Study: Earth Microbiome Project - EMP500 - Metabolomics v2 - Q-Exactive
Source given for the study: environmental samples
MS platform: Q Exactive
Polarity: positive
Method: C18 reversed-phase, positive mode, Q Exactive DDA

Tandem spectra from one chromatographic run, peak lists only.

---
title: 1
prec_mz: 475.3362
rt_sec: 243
x: [415.3408, 149.8825, 58.9341]
I: [1000, 418, 318]

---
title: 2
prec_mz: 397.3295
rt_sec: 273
x: [397.3286, 95.0857, 215.1800, 159.1171, 173.8150, 176.1759, 81.0697, 65.0186]
I: [1000, 70, 70, 56, 53, 46, 42, 41]

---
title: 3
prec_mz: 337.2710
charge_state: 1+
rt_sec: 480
x: [337.2708, 64.9778, 200.9514]
I: [1000, 293, 63]

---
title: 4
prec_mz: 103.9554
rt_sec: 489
x: [62.9294, 58.0657, 60.0812]
I: [1000, 81, 29]

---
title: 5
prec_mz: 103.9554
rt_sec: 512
x: [62.9294, 58.0655, 60.0810]
I: [1000, 67, 28]

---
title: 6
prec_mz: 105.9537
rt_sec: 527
x: [64.9276, 65.0264, 66.0340, 95.0967]
I: [1000, 136, 58, 38]

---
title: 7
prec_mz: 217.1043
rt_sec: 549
x: [80.9479, 217.1045, 90.9767, 100.9576]
I: [1000, 636, 272, 50]

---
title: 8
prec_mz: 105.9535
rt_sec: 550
x: [64.9276, 65.0264, 89.7481, 53.6316, 64.7242]
I: [1000, 72, 61, 41, 40]

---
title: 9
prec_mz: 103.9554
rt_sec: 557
x: [62.9294, 58.0655, 71.7525, 70.5048, 60.6050, 70.7913, 82.8016, 102.3998]
I: [1000, 49, 41, 38, 35, 34, 33, 32]

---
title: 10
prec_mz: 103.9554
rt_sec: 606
x: [62.9294, 69.9684, 66.0037]
I: [1000, 51, 45]

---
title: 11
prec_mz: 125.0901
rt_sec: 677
x: [125.0902, 96.0004, 87.7720, 78.4790, 53.3028]
I: [1000, 81, 76, 66, 53]

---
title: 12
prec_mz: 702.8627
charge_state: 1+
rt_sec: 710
x: [226.9514, 90.9767, 158.9641, 362.9260, 294.9384, 375.8561, 545.6190, 392.9701, 205.1746]
I: [1000, 586, 561, 160, 65, 26, 24, 23, 20]

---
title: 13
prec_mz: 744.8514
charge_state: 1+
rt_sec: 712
x: [200.9520, 64.9778, 336.9252, 90.9771, 635.3758, 182.0257, 184.8999, 241.1100, 81.8973]
I: [1000, 537, 217, 80, 74, 67, 62, 59, 53]

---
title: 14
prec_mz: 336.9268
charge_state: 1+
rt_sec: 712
x: [64.9778, 200.9528, 218.8691, 200.9700]
I: [1000, 147, 37, 26]

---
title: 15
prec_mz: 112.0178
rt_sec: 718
x: [89.0019, 70.9420, 98.0071, 88.9523, 88.0042, 106.9628, 71.9404, 97.0094, 79.9966, 107.0123]
I: [1000, 709, 502, 349, 116, 68, 54, 50, 30, 22]

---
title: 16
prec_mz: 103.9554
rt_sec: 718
x: [62.9294, 97.0075, 78.9971, 60.9868, 99.0032]
I: [1000, 679, 127, 62, 56]

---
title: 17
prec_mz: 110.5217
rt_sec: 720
x: [87.0040, 88.0041, 77.9989, 97.0094, 96.0092, 72.9373, 90.9476]
I: [1000, 180, 177, 67, 62, 45, 29]

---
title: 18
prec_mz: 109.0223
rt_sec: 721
x: [87.0040, 86.0064, 67.9351, 77.9988, 77.0012, 96.0092, 95.0116, 72.9373, 90.9475, 74.9978]
I: [1000, 786, 265, 124, 107, 104, 69, 65, 49, 40]

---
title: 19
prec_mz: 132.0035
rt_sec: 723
x: [72.9374, 113.9637, 122.0191, 90.9477, 88.0043, 99.0032, 90.9032, 97.0095, 62.9294, 89.0020]
I: [1000, 600, 561, 509, 452, 315, 292, 279, 232, 186]

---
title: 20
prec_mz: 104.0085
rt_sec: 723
x: [97.0076, 62.9294, 78.9972, 60.9869, 99.0032]
I: [1000, 434, 198, 92, 85]

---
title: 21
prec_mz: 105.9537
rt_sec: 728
x: [64.9276, 97.0076, 78.9972, 99.0031, 60.9869, 64.9551]
I: [1000, 618, 118, 94, 54, 34]

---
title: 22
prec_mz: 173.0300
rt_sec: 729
x: [150.0141, 122.0191, 149.9402, 132.0035, 99.0032, 131.9744, 90.9032, 131.9296, 149.9847, 113.9635]
I: [1000, 661, 216, 143, 109, 74, 66, 60, 31, 30]

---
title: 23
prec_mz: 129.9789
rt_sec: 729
x: [87.0040, 113.9635, 88.9524, 96.0091, 77.9988, 97.0075, 70.9420, 111.9681, 86.0064, 106.9629]
I: [1000, 271, 148, 107, 106, 87, 83, 62, 60, 31]

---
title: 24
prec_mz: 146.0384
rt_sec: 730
x: [122.0191, 123.9643, 123.0229, 124.0149, 121.9661, 122.9695, 118.9672, 97.0076, 64.9277, 62.9295]
I: [1000, 720, 714, 394, 302, 158, 147, 127, 119, 82]

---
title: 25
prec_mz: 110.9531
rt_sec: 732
x: [88.0042, 87.0041, 97.0095, 70.9420, 69.9337, 51.9405, 88.9523, 67.9352, 77.9989, 96.0094]
I: [1000, 866, 577, 185, 143, 83, 78, 75, 69, 63]

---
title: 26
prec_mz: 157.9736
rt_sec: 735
x: [125.0025, 97.0076, 106.9919, 115.9638, 111.9684, 78.9974, 134.9717, 116.9611, 75.9356, 117.9598]
I: [1000, 424, 414, 87, 84, 82, 56, 48, 33, 32]
